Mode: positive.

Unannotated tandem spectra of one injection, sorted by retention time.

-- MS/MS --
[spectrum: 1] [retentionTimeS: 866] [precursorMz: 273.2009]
[251.914, 1000]
[233.910, 411]
[255.176, 394]
[142.077, 297]
[269.921, 269]
[197.135, 257]
[209.879, 257]
[211.106, 257]
[168.090, 229]
[255.150, 206]

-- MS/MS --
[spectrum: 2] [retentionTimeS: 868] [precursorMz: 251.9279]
[133.975, 1000]
[115.966, 727]
[241.989, 413]
[105.072, 397]
[163.073, 314]
[80.049, 281]
[111.046, 281]
[186.881, 281]
[97.076, 264]
[116.967, 248]

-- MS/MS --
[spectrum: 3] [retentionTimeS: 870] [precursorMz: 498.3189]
[313.272, 1000]
[393.245, 256]
[88.040, 106]
[314.272, 105]
[326.269, 98]
[313.305, 84]
[313.324, 82]
[155.010, 81]
[480.273, 48]
[394.241, 45]

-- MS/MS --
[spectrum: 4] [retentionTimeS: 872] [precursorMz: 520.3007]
[433.243, 1000]
[430.749, 729]
[313.277, 558]
[503.135, 523]
[337.270, 504]
[495.841, 459]
[265.043, 441]
[184.072, 414]
[503.358, 387]
[192.069, 342]

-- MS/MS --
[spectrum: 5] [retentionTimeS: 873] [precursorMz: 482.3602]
[341.303, 1000]
[342.316, 227]
[421.266, 129]
[305.830, 124]
[178.121, 115]
[348.802, 105]
[155.010, 102]
[310.313, 100]
[143.032, 95]
[167.028, 88]

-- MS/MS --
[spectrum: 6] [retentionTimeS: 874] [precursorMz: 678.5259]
[184.075, 1000]
[662.454, 733]
[491.378, 700]
[209.118, 667]
[247.203, 600]
[133.084, 533]
[242.140, 533]
[675.438, 511]
[284.708, 433]
[456.283, 433]

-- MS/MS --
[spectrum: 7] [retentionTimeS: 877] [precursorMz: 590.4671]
[315.159, 1000]
[573.406, 556]
[301.129, 285]
[133.085, 271]
[301.143, 265]
[247.206, 245]
[247.201, 164]
[316.153, 156]
[317.195, 127]
[296.193, 118]

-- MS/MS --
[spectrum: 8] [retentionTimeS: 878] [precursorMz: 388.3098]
[149.022, 1000]
[233.039, 770]
[327.082, 703]
[331.224, 595]
[386.062, 487]
[120.042, 432]
[321.222, 432]
[196.101, 419]
[370.815, 405]
[88.075, 392]

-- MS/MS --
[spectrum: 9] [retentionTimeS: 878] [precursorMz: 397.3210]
[351.835, 1000]
[352.842, 473]
[335.826, 448]
[351.178, 315]
[115.963, 309]
[123.117, 309]
[353.831, 267]
[209.139, 249]
[304.258, 242]
[111.057, 236]

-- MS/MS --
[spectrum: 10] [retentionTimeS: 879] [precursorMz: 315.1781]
[251.912, 1000]
[115.967, 647]
[235.240, 610]
[270.009, 610]
[313.358, 525]
[269.894, 488]
[269.924, 451]
[181.162, 415]
[168.949, 403]
[187.109, 403]

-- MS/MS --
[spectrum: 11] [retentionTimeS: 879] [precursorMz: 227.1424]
[116.971, 1000]
[148.960, 513]
[133.972, 480]
[150.956, 422]
[179.977, 409]
[132.968, 370]
[114.955, 351]
[111.118, 338]
[161.969, 318]
[95.048, 260]

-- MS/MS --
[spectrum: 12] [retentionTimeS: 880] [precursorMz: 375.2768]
[353.847, 1000]
[375.281, 855]
[351.832, 826]
[309.810, 768]
[94.945, 739]
[334.827, 638]
[328.813, 594]
[115.094, 580]
[293.889, 565]
[157.102, 551]

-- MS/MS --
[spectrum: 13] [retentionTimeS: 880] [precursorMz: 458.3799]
[315.179, 1000]
[441.313, 629]
[441.339, 479]
[442.325, 288]
[133.083, 262]
[227.141, 233]
[394.128, 208]
[295.083, 188]
[407.285, 183]
[333.159, 175]

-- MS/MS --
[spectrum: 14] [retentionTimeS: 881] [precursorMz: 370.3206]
[227.128, 1000]
[165.093, 468]
[368.423, 438]
[133.085, 163]
[121.062, 145]
[324.327, 136]
[227.887, 104]
[117.973, 101]
[323.146, 101]
[331.265, 101]

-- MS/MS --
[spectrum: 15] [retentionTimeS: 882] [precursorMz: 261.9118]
[209.902, 1000]
[177.957, 982]
[237.898, 688]
[118.090, 581]
[132.958, 428]
[212.161, 295]
[244.973, 295]
[135.947, 286]
[228.931, 286]
[220.884, 277]

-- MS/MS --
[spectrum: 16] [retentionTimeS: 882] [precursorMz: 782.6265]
[184.074, 1000]
[599.510, 101]
[185.076, 73]
[600.512, 53]

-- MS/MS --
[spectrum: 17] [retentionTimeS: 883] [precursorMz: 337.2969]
[218.868, 1000]
[288.876, 977]
[291.192, 694]
[276.866, 635]
[301.219, 553]
[191.177, 541]
[257.240, 471]
[109.101, 412]
[99.056, 400]
[177.173, 400]

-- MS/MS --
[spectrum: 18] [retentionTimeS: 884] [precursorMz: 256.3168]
[251.911, 1000]
[228.893, 313]
[233.901, 272]
[233.889, 222]
[184.060, 189]
[252.900, 185]
[230.914, 173]
[209.039, 144]
[144.134, 140]
[151.095, 128]

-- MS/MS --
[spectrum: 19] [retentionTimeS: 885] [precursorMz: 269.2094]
[171.082, 1000]
[213.130, 935]
[227.142, 862]
[196.966, 618]
[250.982, 358]
[123.083, 309]
[127.980, 293]
[128.072, 285]
[170.115, 285]
[178.954, 268]

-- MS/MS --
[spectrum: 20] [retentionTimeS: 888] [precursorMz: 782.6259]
[184.073, 1000]
[599.503, 106]
[185.074, 68]
[600.507, 50]
[263.239, 42]
[782.616, 42]

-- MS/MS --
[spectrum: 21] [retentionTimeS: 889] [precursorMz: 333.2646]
[286.883, 1000]
[201.986, 467]
[228.904, 467]
[241.849, 441]
[284.907, 441]
[310.876, 441]
[82.066, 403]
[230.876, 403]
[168.048, 389]
[257.087, 389]

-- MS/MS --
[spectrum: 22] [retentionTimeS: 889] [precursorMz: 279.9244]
[149.023, 1000]
[219.060, 170]
[121.026, 134]
[150.028, 102]
[220.057, 83]
[201.050, 66]
[149.069, 58]
[171.035, 58]
[173.049, 56]
[123.115, 50]

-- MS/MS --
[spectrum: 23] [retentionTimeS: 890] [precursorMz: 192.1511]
[135.045, 1000]
[133.063, 811]
[107.050, 479]
[105.070, 422]
[89.038, 411]
[123.964, 175]
[79.053, 164]
[106.974, 93]
[151.086, 88]
[171.944, 88]

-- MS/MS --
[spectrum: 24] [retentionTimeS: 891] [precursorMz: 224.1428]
[165.056, 1000]
[155.975, 813]
[132.959, 797]
[119.050, 492]
[163.040, 477]
[79.055, 422]
[201.975, 398]
[148.962, 375]
[117.978, 352]
[91.054, 328]

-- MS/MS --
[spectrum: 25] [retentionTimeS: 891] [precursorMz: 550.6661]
[298.350, 1000]
[184.074, 383]
[367.087, 112]
[548.480, 112]
[329.181, 106]
[548.545, 103]
[97.102, 100]
[532.328, 100]
[258.105, 97]
[262.928, 97]

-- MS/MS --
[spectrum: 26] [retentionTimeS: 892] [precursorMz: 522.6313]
[184.075, 1000]
[298.350, 536]
[495.833, 380]
[270.317, 373]
[496.833, 309]
[467.322, 224]
[86.096, 210]
[271.324, 187]
[390.813, 180]
[341.297, 173]

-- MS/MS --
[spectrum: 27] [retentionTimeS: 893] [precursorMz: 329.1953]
[327.234, 1000]
[259.101, 381]
[281.895, 381]
[327.052, 232]
[263.888, 222]
[265.241, 201]
[161.095, 196]
[261.156, 191]
[95.092, 175]
[140.952, 170]

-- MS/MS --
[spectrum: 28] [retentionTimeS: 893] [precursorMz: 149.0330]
[123.966, 1000]
[121.029, 857]
[116.972, 386]
[122.036, 307]
[93.033, 233]
[88.075, 185]
[109.079, 164]
[123.977, 148]
[146.984, 143]
[79.021, 138]

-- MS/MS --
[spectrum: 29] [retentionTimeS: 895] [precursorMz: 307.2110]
[149.024, 1000]
[121.028, 136]
[150.030, 102]
[149.050, 59]
[167.036, 49]

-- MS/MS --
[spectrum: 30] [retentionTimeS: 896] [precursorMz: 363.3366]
[251.047, 1000]
[153.070, 153]
[252.052, 151]
[233.037, 126]
[133.087, 119]
[152.064, 92]
[251.092, 92]
[175.016, 90]
[292.081, 88]
[361.321, 86]

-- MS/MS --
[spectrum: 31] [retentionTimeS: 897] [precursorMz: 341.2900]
[339.291, 1000]
[211.020, 847]
[113.088, 600]
[339.261, 600]
[140.069, 538]
[221.144, 538]
[306.251, 538]
[179.038, 523]
[307.903, 508]
[214.130, 477]

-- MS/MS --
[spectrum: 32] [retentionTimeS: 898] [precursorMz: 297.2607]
[229.142, 1000]
[266.997, 306]
[136.058, 184]
[235.171, 173]
[209.106, 163]
[223.026, 158]
[95.095, 153]
[285.021, 153]
[154.129, 148]
[215.206, 148]

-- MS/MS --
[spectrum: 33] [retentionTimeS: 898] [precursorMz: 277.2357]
[149.025, 1000]
[121.028, 289]
[219.053, 219]
[93.070, 106]
[148.123, 101]
[79.056, 87]
[183.032, 85]
[135.119, 81]
[167.032, 81]
[190.052, 79]

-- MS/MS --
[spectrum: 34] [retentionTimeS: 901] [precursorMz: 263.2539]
[229.143, 1000]
[173.121, 843]
[135.105, 367]
[109.104, 205]
[81.070, 193]
[171.152, 193]
[256.913, 193]
[131.053, 187]
[253.975, 187]
[109.095, 181]

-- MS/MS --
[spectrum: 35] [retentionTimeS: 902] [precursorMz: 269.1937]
[269.196, 1000]
[250.984, 855]
[226.102, 673]
[81.079, 618]
[109.103, 600]
[148.051, 600]
[111.117, 582]
[192.079, 582]
[102.965, 564]
[212.147, 564]

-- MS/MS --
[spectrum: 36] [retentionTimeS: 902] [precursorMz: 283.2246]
[213.131, 1000]
[170.108, 372]
[261.895, 322]
[251.906, 314]
[171.080, 310]
[169.065, 280]
[228.888, 243]
[128.065, 222]
[152.051, 222]
[247.114, 167]

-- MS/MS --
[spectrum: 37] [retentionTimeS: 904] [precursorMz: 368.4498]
[129.056, 1000]
[306.283, 803]
[352.296, 754]
[325.252, 640]
[89.059, 623]
[366.249, 623]
[271.137, 574]
[308.271, 557]
[227.128, 525]
[133.083, 508]

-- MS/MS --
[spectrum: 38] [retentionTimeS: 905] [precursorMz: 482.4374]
[283.175, 1000]
[465.378, 370]
[202.110, 252]
[283.193, 239]
[202.101, 208]
[202.096, 182]
[297.090, 154]
[203.113, 118]
[195.125, 105]
[133.084, 103]

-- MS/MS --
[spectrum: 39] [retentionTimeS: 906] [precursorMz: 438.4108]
[239.149, 1000]
[133.088, 258]
[239.166, 177]
[421.347, 166]
[89.061, 130]
[151.094, 98]
[421.369, 98]
[149.023, 83]
[240.155, 71]
[177.116, 55]

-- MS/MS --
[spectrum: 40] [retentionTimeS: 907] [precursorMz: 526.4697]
[327.202, 1000]
[523.602, 319]
[328.205, 217]
[509.403, 156]
[524.369, 119]
[524.606, 119]
[133.088, 87]
[221.138, 61]
[177.115, 60]
[89.065, 54]

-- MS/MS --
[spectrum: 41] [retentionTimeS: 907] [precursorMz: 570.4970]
[371.230, 1000]
[554.518, 245]
[372.230, 205]
[282.280, 160]
[89.060, 132]
[553.435, 132]
[133.085, 112]
[177.114, 70]
[554.427, 63]
[264.266, 61]

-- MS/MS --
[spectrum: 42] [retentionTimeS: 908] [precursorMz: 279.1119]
[149.024, 1000]
[219.057, 309]
[201.051, 155]
[171.036, 151]
[149.037, 144]
[183.039, 116]
[150.028, 77]
[173.046, 76]
[220.060, 64]
[121.040, 63]

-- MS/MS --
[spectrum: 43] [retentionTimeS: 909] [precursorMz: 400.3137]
[400.310, 1000]
[326.245, 802]
[382.266, 703]
[382.276, 693]
[397.347, 643]
[398.372, 485]
[163.122, 416]
[164.089, 356]
[85.104, 347]
[398.135, 347]

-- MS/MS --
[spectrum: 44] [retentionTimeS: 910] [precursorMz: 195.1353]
[135.045, 1000]
[107.050, 853]
[135.062, 203]
[106.076, 151]
[136.045, 122]
[124.072, 114]
[133.071, 114]
[108.058, 107]
[81.034, 103]
[105.076, 100]

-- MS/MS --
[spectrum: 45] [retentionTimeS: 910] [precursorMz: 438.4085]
[239.150, 1000]
[133.084, 182]
[240.155, 163]
[239.170, 155]
[89.061, 150]
[177.114, 136]
[151.099, 43]
[421.354, 43]

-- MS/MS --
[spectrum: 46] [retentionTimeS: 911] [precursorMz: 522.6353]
[298.347, 1000]
[522.643, 733]
[399.786, 289]
[495.843, 259]
[270.312, 239]
[270.324, 170]
[327.207, 170]
[298.369, 147]
[477.813, 147]
[495.823, 142]

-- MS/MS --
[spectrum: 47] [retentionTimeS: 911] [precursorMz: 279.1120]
[149.024, 1000]
[219.057, 314]
[201.046, 102]
[149.044, 77]
[202.062, 70]
[121.030, 65]
[153.068, 54]
[171.051, 52]

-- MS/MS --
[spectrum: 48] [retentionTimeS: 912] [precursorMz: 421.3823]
[149.025, 1000]
[419.261, 218]
[127.114, 214]
[419.282, 207]
[195.124, 199]
[419.241, 188]
[89.060, 177]
[313.042, 177]
[211.213, 173]
[133.088, 169]

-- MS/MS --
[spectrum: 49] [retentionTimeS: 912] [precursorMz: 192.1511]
[135.044, 1000]
[133.068, 998]
[105.071, 292]
[107.050, 240]
[90.047, 110]
[108.907, 94]
[134.076, 86]
[103.054, 84]
[123.965, 77]
[135.119, 77]

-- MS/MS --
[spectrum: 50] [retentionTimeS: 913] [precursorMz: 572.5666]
[554.517, 1000]
[282.280, 886]
[555.516, 376]
[371.227, 335]
[264.268, 283]
[265.251, 175]
[270.283, 162]
[252.272, 159]
[265.277, 146]
[536.503, 136]

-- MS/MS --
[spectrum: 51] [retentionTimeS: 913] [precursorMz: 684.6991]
[282.282, 1000]
[292.298, 396]
[666.636, 394]
[666.641, 392]
[300.294, 348]
[264.269, 332]
[310.313, 292]
[283.278, 256]
[667.633, 201]
[252.269, 199]

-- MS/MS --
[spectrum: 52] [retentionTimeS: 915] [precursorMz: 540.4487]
[495.395, 1000]
[540.456, 779]
[327.203, 769]
[327.050, 471]
[213.228, 456]
[496.391, 446]
[523.393, 372]
[133.085, 299]
[299.063, 270]
[381.058, 235]

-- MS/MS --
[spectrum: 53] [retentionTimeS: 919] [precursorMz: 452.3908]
[239.149, 1000]
[407.341, 669]
[408.327, 328]
[133.087, 288]
[177.124, 248]
[257.252, 219]
[450.306, 208]
[413.270, 171]
[283.247, 157]
[334.152, 154]

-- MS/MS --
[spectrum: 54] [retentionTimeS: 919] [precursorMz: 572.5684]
[554.517, 1000]
[282.279, 708]
[555.518, 508]
[371.228, 350]
[270.279, 249]
[570.460, 219]
[536.509, 209]
[300.286, 190]
[89.060, 159]
[264.268, 147]

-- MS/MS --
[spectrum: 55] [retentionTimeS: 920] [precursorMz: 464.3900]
[171.138, 1000]
[172.140, 105]
[87.044, 63]
[313.050, 56]
[196.094, 43]
[149.031, 40]

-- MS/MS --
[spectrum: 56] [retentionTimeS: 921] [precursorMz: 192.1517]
[135.045, 1000]
[105.069, 727]
[133.066, 620]
[107.049, 197]
[103.056, 160]
[133.080, 111]
[122.040, 109]
[89.040, 94]
[108.904, 94]
[106.075, 74]

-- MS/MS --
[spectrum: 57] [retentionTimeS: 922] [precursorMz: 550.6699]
[298.347, 1000]
[548.615, 182]
[299.344, 167]
[399.103, 145]
[385.080, 121]
[416.103, 117]
[482.192, 91]
[339.284, 82]
[117.072, 76]
[322.849, 74]

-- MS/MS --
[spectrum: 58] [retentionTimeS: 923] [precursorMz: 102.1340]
[100.096, 1000]
[100.078, 629]
[70.000, 222]

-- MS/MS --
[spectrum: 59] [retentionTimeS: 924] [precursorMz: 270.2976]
[158.155, 1000]
[159.153, 247]
[158.179, 114]
[251.983, 78]
[136.064, 69]
[223.149, 63]
[264.123, 61]
[159.168, 58]
[196.963, 56]
[83.085, 54]

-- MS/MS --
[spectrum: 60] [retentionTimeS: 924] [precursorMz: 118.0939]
[86.098, 1000]
[89.089, 404]

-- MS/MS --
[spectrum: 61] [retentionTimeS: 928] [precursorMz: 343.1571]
[301.073, 1000]
[341.061, 671]
[137.066, 506]
[341.396, 469]
[302.078, 443]
[279.195, 430]
[132.998, 418]
[232.047, 418]
[177.120, 392]
[187.088, 392]

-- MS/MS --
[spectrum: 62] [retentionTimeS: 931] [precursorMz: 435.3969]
[239.148, 1000]
[98.984, 690]
[421.079, 595]
[306.137, 434]
[98.978, 256]
[113.130, 236]
[399.099, 194]
[116.991, 190]
[421.347, 190]
[131.068, 186]

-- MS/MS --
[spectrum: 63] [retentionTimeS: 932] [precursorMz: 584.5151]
[371.230, 1000]
[371.256, 207]
[372.233, 165]
[133.087, 161]
[140.071, 84]
[136.064, 76]
[441.315, 71]
[568.431, 71]
[344.132, 68]
[190.903, 64]

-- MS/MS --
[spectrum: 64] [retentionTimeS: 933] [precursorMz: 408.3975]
[195.122, 1000]
[133.085, 183]
[177.112, 122]
[89.059, 122]
[196.126, 87]
[250.179, 55]
[195.155, 49]
[134.088, 46]
[151.097, 45]

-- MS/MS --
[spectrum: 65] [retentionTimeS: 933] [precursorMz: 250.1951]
[196.967, 1000]
[241.987, 771]
[191.075, 340]
[204.178, 307]
[187.111, 248]
[248.241, 235]
[175.013, 216]
[165.142, 209]
[107.072, 190]
[156.081, 190]

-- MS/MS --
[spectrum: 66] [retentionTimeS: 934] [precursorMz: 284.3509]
[203.146, 1000]
[119.088, 750]
[183.094, 687]
[238.906, 687]
[163.151, 666]
[212.890, 666]
[215.029, 666]
[198.106, 646]
[165.134, 625]
[237.876, 604]

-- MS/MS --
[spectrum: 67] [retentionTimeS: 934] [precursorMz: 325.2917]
[325.292, 1000]
[158.967, 902]
[193.016, 902]
[205.107, 574]
[131.002, 557]
[190.963, 541]
[198.188, 541]
[149.023, 524]
[220.109, 524]
[181.115, 508]

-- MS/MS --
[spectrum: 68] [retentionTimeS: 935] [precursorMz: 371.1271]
[355.072, 1000]
[227.129, 584]
[369.433, 561]
[286.014, 461]
[285.009, 459]
[369.299, 444]
[299.065, 362]
[368.422, 357]
[268.979, 341]
[303.023, 331]

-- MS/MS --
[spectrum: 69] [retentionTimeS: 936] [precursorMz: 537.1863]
[371.100, 1000]
[299.060, 989]
[355.071, 952]
[285.008, 669]
[225.043, 555]
[372.103, 360]
[223.059, 353]
[327.202, 298]
[283.026, 268]
[300.060, 210]

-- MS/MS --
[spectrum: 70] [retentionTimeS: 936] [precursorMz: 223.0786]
[91.056, 1000]
[165.063, 527]
[119.052, 509]
[163.055, 339]
[180.074, 322]
[165.081, 286]
[77.037, 268]
[151.037, 268]
[198.987, 268]
[114.945, 241]

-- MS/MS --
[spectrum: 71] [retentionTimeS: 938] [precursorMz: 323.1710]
[193.014, 1000]
[219.058, 734]
[279.092, 655]
[305.137, 363]
[306.135, 327]
[291.158, 310]
[306.213, 310]
[101.068, 292]
[106.059, 292]
[132.073, 292]

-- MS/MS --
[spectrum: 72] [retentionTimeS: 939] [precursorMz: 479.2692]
[465.385, 1000]
[283.181, 866]
[306.287, 495]
[307.279, 495]
[297.133, 464]
[320.214, 443]
[453.259, 433]
[434.131, 371]
[223.063, 361]
[141.018, 351]

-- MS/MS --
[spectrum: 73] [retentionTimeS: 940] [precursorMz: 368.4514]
[368.451, 1000]
[165.093, 208]
[366.346, 183]
[348.793, 129]
[129.058, 122]
[132.986, 122]
[255.118, 122]
[198.995, 118]
[301.211, 118]
[281.127, 115]

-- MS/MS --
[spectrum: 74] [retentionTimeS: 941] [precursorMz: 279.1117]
[149.024, 1000]
[219.058, 792]
[201.046, 275]
[121.029, 162]
[171.036, 143]
[150.023, 113]
[154.079, 106]
[173.050, 89]
[220.061, 78]
[123.005, 71]

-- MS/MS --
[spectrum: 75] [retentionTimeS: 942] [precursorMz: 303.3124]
[113.060, 1000]
[91.055, 227]
[161.120, 177]
[245.110, 164]
[201.197, 156]
[135.116, 139]
[207.892, 139]
[259.107, 139]
[176.076, 126]
[247.204, 126]

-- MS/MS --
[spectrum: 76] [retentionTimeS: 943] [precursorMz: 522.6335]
[495.830, 1000]
[270.314, 720]
[298.354, 687]
[233.118, 640]
[270.329, 567]
[177.056, 467]
[298.333, 340]
[213.076, 327]
[320.807, 307]
[496.830, 293]

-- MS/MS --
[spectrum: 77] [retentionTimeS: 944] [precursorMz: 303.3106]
[113.061, 1000]
[193.013, 201]
[212.241, 137]
[139.074, 123]
[223.177, 116]
[209.881, 106]
[234.116, 106]
[140.146, 102]
[148.963, 99]
[244.102, 99]

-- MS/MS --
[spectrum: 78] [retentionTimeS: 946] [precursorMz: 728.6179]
[276.269, 1000]
[710.558, 747]
[548.503, 435]
[711.558, 299]
[277.274, 247]
[549.510, 151]
[294.278, 141]
[259.242, 135]
[368.318, 134]
[276.296, 116]

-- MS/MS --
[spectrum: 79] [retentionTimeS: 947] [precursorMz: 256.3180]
[144.176, 1000]
[95.088, 720]
[145.178, 640]
[241.159, 620]
[144.081, 600]
[89.063, 580]
[166.082, 580]
[237.208, 580]
[195.101, 540]
[205.114, 540]

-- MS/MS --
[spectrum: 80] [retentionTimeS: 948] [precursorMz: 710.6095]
[283.262, 1000]
[276.275, 921]
[276.262, 734]
[532.511, 468]
[277.265, 425]
[217.187, 295]
[708.353, 288]
[530.494, 252]
[545.816, 252]
[195.025, 245]

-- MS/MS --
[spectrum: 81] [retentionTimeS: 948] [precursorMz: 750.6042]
[175.134, 1000]
[747.511, 550]
[233.173, 500]
[427.198, 490]
[496.330, 420]
[737.562, 420]
[442.114, 380]
[159.135, 370]
[100.073, 350]
[176.143, 350]

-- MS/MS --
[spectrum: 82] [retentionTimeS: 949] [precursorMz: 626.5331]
[283.264, 1000]
[284.265, 155]
[609.453, 141]
[95.086, 70]
[610.580, 56]
[609.476, 54]
[315.227, 53]
[282.283, 52]
[297.080, 50]
[284.288, 48]

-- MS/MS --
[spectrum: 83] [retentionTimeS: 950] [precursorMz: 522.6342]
[298.341, 1000]
[496.833, 905]
[343.133, 645]
[495.839, 639]
[270.317, 604]
[288.871, 544]
[131.079, 414]
[185.115, 308]
[320.804, 308]
[327.198, 278]

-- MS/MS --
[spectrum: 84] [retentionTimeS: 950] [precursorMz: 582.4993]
[283.261, 1000]
[284.267, 370]
[283.295, 250]
[209.117, 166]
[565.417, 127]
[159.140, 104]
[580.417, 95]
[563.465, 86]
[357.773, 82]
[566.438, 79]

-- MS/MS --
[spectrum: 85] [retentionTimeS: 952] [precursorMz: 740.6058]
[309.278, 1000]
[309.303, 167]
[310.283, 156]
[599.511, 70]
[133.085, 58]
[723.533, 51]
[309.321, 45]

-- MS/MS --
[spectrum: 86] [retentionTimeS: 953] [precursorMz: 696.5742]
[309.279, 1000]
[310.283, 274]
[679.498, 95]
[680.501, 44]

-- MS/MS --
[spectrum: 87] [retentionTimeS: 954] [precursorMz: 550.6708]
[193.013, 1000]
[298.348, 833]
[306.144, 681]
[323.150, 380]
[305.142, 333]
[324.156, 286]
[399.103, 225]
[194.018, 206]
[371.111, 206]
[133.090, 200]

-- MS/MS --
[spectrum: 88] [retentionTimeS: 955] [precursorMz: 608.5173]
[309.280, 1000]
[310.283, 200]
[591.451, 148]
[355.069, 77]
[592.449, 47]

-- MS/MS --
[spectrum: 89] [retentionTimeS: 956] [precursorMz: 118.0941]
[86.100, 1000]
[72.002, 188]

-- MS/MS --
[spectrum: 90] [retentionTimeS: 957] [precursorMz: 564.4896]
[309.280, 1000]
[310.282, 219]
[547.421, 199]
[548.425, 60]

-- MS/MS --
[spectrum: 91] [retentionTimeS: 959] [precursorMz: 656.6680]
[282.280, 1000]
[638.604, 611]
[264.268, 583]
[300.288, 416]
[252.271, 344]
[620.596, 225]
[264.289, 197]
[356.348, 171]
[265.257, 158]
[283.283, 149]

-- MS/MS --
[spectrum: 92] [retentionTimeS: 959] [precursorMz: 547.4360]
[193.013, 1000]
[305.138, 997]
[323.150, 366]
[211.025, 209]
[306.143, 142]
[346.169, 100]
[298.349, 65]
[194.016, 63]
[193.035, 57]
[399.796, 55]

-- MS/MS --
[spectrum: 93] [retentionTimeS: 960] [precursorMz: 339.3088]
[305.141, 1000]
[337.313, 283]
[167.107, 275]
[209.128, 275]
[151.097, 267]
[175.086, 258]
[207.063, 258]
[171.142, 233]
[224.833, 233]
[245.189, 233]

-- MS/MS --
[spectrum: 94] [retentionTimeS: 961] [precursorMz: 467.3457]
[177.121, 1000]
[284.193, 945]
[239.148, 855]
[449.114, 618]
[223.005, 600]
[150.075, 582]
[163.114, 582]
[341.094, 582]
[359.039, 582]
[432.078, 582]

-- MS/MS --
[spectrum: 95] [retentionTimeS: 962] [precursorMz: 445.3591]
[427.318, 1000]
[443.328, 563]
[427.277, 455]
[145.100, 407]
[203.129, 353]
[147.120, 341]
[385.307, 317]
[267.175, 299]
[359.020, 293]
[385.177, 293]

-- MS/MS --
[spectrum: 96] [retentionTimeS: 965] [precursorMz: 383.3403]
[383.340, 1000]
[338.343, 574]
[323.308, 484]
[313.088, 451]
[321.308, 369]
[345.217, 295]
[345.166, 279]
[142.105, 254]
[169.124, 254]
[180.051, 254]

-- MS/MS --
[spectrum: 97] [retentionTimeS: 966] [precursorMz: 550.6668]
[298.350, 1000]
[297.278, 965]
[87.046, 743]
[193.016, 356]
[395.232, 329]
[203.135, 314]
[99.082, 253]
[298.319, 249]
[395.263, 249]
[323.151, 211]

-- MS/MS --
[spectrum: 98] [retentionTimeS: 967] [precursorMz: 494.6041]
[270.314, 1000]
[283.178, 314]
[271.320, 279]
[242.283, 204]
[269.304, 196]
[320.802, 171]
[283.270, 161]
[366.167, 161]
[479.391, 146]
[341.068, 139]

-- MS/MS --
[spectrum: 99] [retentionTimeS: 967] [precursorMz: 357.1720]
[327.042, 1000]
[185.095, 548]
[215.101, 398]
[103.078, 365]
[155.019, 355]
[179.062, 355]
[315.152, 355]
[119.071, 344]
[151.067, 344]
[258.178, 344]

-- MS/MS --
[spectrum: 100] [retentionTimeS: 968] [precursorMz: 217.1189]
[132.989, 1000]
[161.122, 508]
[136.957, 475]
[90.976, 441]
[110.912, 407]
[161.097, 407]
[179.077, 390]
[198.147, 390]
[130.075, 356]
[131.975, 356]

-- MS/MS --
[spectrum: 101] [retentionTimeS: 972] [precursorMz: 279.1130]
[149.024, 1000]
[219.056, 571]
[173.051, 186]
[171.036, 118]
[95.004, 111]
[201.038, 111]
[201.048, 100]
[183.039, 98]
[121.028, 96]
[141.072, 93]

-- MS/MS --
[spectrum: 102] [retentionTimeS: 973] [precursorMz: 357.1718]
[327.051, 1000]
[103.073, 551]
[355.364, 490]
[136.065, 357]
[177.111, 347]
[321.928, 337]
[355.148, 327]
[217.142, 306]
[355.238, 306]
[123.112, 296]

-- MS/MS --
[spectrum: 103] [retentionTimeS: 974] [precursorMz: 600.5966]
[582.548, 1000]
[282.282, 691]
[282.277, 562]
[264.267, 539]
[264.271, 529]
[282.285, 475]
[283.282, 397]
[313.320, 219]
[600.605, 195]
[565.551, 192]

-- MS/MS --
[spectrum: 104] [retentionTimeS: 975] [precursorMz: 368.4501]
[192.187, 1000]
[301.073, 917]
[276.047, 889]
[157.123, 862]
[324.325, 862]
[350.287, 862]
[114.050, 834]
[185.083, 834]
[268.266, 834]
[263.196, 806]

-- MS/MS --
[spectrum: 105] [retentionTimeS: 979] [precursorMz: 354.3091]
[103.076, 1000]
[87.045, 231]
[268.979, 128]
[121.099, 124]
[267.149, 124]
[309.083, 124]
[123.080, 120]
[339.160, 120]
[155.978, 116]
[164.138, 116]

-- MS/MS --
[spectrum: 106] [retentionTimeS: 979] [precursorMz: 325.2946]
[279.105, 1000]
[158.097, 714]
[195.039, 714]
[225.185, 714]
[323.173, 714]
[167.097, 694]
[122.093, 674]
[265.293, 674]
[139.054, 633]
[139.119, 633]

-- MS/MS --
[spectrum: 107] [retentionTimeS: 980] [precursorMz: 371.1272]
[369.434, 1000]
[355.065, 901]
[285.010, 642]
[368.423, 593]
[268.978, 531]
[285.041, 531]
[356.070, 481]
[369.284, 469]
[112.068, 420]
[165.087, 420]

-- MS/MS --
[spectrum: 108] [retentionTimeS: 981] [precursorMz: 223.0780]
[91.051, 1000]
[163.074, 902]
[155.978, 885]
[165.057, 885]
[176.094, 590]
[163.044, 558]
[221.187, 524]
[107.073, 508]
[168.118, 492]
[177.062, 492]

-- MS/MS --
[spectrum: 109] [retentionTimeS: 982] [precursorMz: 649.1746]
[615.505, 1000]
[337.278, 743]
[337.268, 409]
[317.256, 382]
[616.513, 382]
[616.494, 319]
[335.255, 306]
[403.205, 285]
[647.478, 264]
[149.135, 257]

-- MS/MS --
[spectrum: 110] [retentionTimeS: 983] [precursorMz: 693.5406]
[87.046, 1000]
[203.131, 942]
[175.140, 650]
[358.153, 558]
[158.966, 483]
[380.774, 475]
[233.174, 417]
[184.079, 408]
[115.075, 358]
[315.731, 350]

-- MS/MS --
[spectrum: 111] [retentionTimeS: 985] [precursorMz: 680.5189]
[495.268, 1000]
[663.456, 728]
[439.204, 494]
[664.464, 347]
[551.329, 281]
[496.278, 262]
[282.281, 158]
[175.132, 126]
[666.658, 118]
[383.144, 117]

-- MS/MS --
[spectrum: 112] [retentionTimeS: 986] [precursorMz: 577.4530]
[87.044, 1000]
[117.092, 615]
[157.121, 533]
[261.170, 487]
[313.726, 482]
[233.169, 441]
[256.187, 395]
[337.222, 349]
[357.182, 328]
[284.702, 308]

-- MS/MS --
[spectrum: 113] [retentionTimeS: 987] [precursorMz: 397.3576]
[355.152, 1000]
[357.162, 888]
[358.151, 875]
[357.144, 861]
[395.188, 750]
[231.080, 722]
[395.235, 680]
[395.315, 611]
[219.052, 514]
[125.097, 486]

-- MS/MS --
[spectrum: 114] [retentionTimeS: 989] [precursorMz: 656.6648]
[282.278, 1000]
[638.613, 442]
[264.267, 313]
[265.251, 230]
[283.282, 221]
[639.611, 198]
[300.290, 152]
[620.598, 144]
[282.307, 135]
[140.067, 128]

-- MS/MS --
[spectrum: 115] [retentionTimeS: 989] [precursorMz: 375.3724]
[237.052, 1000]
[357.144, 1000]
[297.243, 970]
[113.134, 836]
[327.058, 806]
[253.225, 746]
[285.276, 731]
[357.185, 657]
[253.212, 627]
[329.184, 567]

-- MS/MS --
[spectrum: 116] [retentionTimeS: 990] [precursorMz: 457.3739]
[345.219, 1000]
[233.092, 599]
[363.225, 244]
[251.095, 215]
[315.177, 215]
[357.148, 208]
[355.146, 161]
[123.116, 146]
[371.119, 146]
[439.150, 146]

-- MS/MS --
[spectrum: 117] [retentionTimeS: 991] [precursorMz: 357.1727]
[355.156, 1000]
[142.939, 373]
[355.180, 349]
[327.057, 214]
[181.065, 159]
[177.093, 143]
[229.070, 143]
[355.316, 143]
[151.118, 135]
[89.059, 131]

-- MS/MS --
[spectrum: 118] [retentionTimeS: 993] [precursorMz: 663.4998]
[439.201, 1000]
[495.272, 958]
[357.147, 483]
[440.204, 331]
[383.139, 308]
[607.384, 289]
[175.136, 281]
[253.212, 266]
[355.146, 205]
[254.208, 198]
